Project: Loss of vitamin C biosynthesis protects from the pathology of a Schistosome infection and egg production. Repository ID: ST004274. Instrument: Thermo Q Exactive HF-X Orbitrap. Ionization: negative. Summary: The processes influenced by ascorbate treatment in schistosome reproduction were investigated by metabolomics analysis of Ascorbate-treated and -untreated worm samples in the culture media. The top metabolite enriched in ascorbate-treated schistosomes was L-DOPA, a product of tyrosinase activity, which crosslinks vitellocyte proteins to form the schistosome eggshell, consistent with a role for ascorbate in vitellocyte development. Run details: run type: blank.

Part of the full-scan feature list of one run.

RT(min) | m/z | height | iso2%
10.81 | 164.980 | 3.3e5 | -
10.81 | 216.981 | 1.6e5 | -
10.81 | 340.924 | 1.4e5 | -
10.81 | 225.442 | 8.3e4 | -
10.81 | 283.176 | 4.6e4 | -
10.83 | 94.994 | 1.0e5 | -
10.83 | 191.015 | 9.5e4 | -
10.85 | 165.032 | 6.5e4 | -
10.87 | 116.928 | 7.2e5 | -
10.87 | 191.022 | 5.0e5 | -
10.87 | 131.071 | 8.2e4 | -
10.87 | 187.001 | 6.4e4 | -
10.87 | 141.013 | 6.4e4 | -
10.87 | 352.105 | 5.0e4 | -
10.89 | 278.929 | 7.0e4 | -
10.89 | 362.906 | 5.9e4 | -
10.89 | 440.883 | 5.1e4 | -
10.91 | 220.945 | 1.7e5 | -
10.91 | 302.948 | 9.4e4 | -
10.91 | 220.887 | 8.8e4 | -
10.91 | 356.898 | 7.3e4 | -
10.91 | 283.352 | 5.5e4 | -
10.91 | 286.974 | 5.4e4 | -
10.91 | 241.181 | 5.4e4 | -
10.91 | 165.041 | 5.0e4 | -
10.93 | 119.037 | 3.1e5 | -
10.93 | 165.059 | 2.9e5 | -
10.93 | 165.015 | 2.0e5 | -
10.93 | 283.255 | 6.4e4 | -
10.93 | 283.257 | 6.1e4 | -
10.93 | 150.002 | 5.5e4 | -
10.95 | 144.975 | 1.1e5 | -
10.95 | 140.987 | 5.7e4 | -
10.97 | 164.981 | 3.2e5 | -
10.97 | 344.958 | 8.6e4 | -
10.97 | 295.993 | 8.0e4 | -
10.97 | 254.961 | 7.7e4 | -
10.97 | 196.984 | 6.8e4 | -
10.97 | 174.828 | 5.7e4 | -
10.97 | 127.040 | 5.3e4 | -
10.97 | 116.960 | 5.2e4 | -
10.97 | 234.981 | 4.8e4 | -
10.97 | 152.035 | 4.8e4 | -
10.97 | 80.012 | 4.7e4 | -
10.98 | 372.971 | 4.6e5 | -
10.98 | 293.997 | 3.5e5 | -
10.98 | 190.972 | 2.0e5 | -
10.98 | 262.955 | 1.7e5 | -
10.98 | 273.010 | 1.5e5 | -
10.98 | 191.015 | 1.5e5 | -
10.98 | 371.974 | 1.4e5 | -
10.98 | 147.030 | 1.1e5 | -
10.98 | 121.005 | 7.1e4 | -
10.98 | 130.957 | 4.8e4 | -
11.00 | 191.069 | 2.3e5 | -
11.00 | 85.029 | 1.6e5 | -
11.00 | 213.002 | 7.7e4 | -
11.00 | 172.106 | 5.8e4 | -
11.00 | 147.946 | 5.8e4 | -
11.02 | 168.999 | 1.2e5 | -
11.02 | 263.013 | 6.9e4 | -
11.02 | 299.027 | 6.0e4 | -
11.02 | 310.966 | 5.6e4 | -
11.02 | 118.993 | 5.5e4 | -
11.02 | 295.005 | 5.3e4 | -
11.02 | 418.902 | 4.8e4 | -
11.04 | 199.098 | 6.9e4 | -
11.04 | 213.086 | 6.8e4 | -
11.04 | 310.979 | 5.8e4 | -
11.06 | 154.966 | 6.7e5 | -
11.06 | 119.036 | 3.6e5 | -
11.06 | 190.970 | 2.3e5 | -
11.06 | 191.068 | 1.8e5 | -
11.06 | 131.082 | 1.8e5 | -
11.06 | 253.218 | 8.6e4 | -
11.06 | 191.026 | 6.7e4 | -
11.06 | 296.990 | 5.6e4 | -
11.08 | 164.980 | 3.2e5 | -
11.10 | 165.015 | 2.5e5 | -
11.10 | 120.035 | 1.6e5 | -
11.12 | 119.011 | 1.0e5 | -
11.12 | 139.976 | 4.9e4 | -
11.14 | 165.058 | 3.2e5 | -
11.14 | 164.981 | 2.4e5 | -
11.14 | 99.009 | 9.7e4 | -
11.16 | 119.037 | 3.0e5 | -
11.16 | 141.048 | 8.3e4 | -
11.16 | 155.038 | 7.0e4 | -
11.16 | 96.977 | 6.8e4 | -
11.16 | 189.041 | 6.8e4 | -
11.16 | 204.913 | 5.6e4 | -
11.16 | 470.895 | 5.3e4 | -
11.18 | 164.012 | 5.4e4 | -
11.18 | 123.009 | 4.8e4 | -
11.18 | 283.192 | 4.6e4 | -
11.20 | 176.895 | 7.5e4 | -
11.22 | 318.848 | 1.5e5 | -
11.22 | 241.870 | 6.2e4 | -
11.22 | 317.849 | 5.8e4 | -
11.22 | 180.088 | 5.0e4 | -
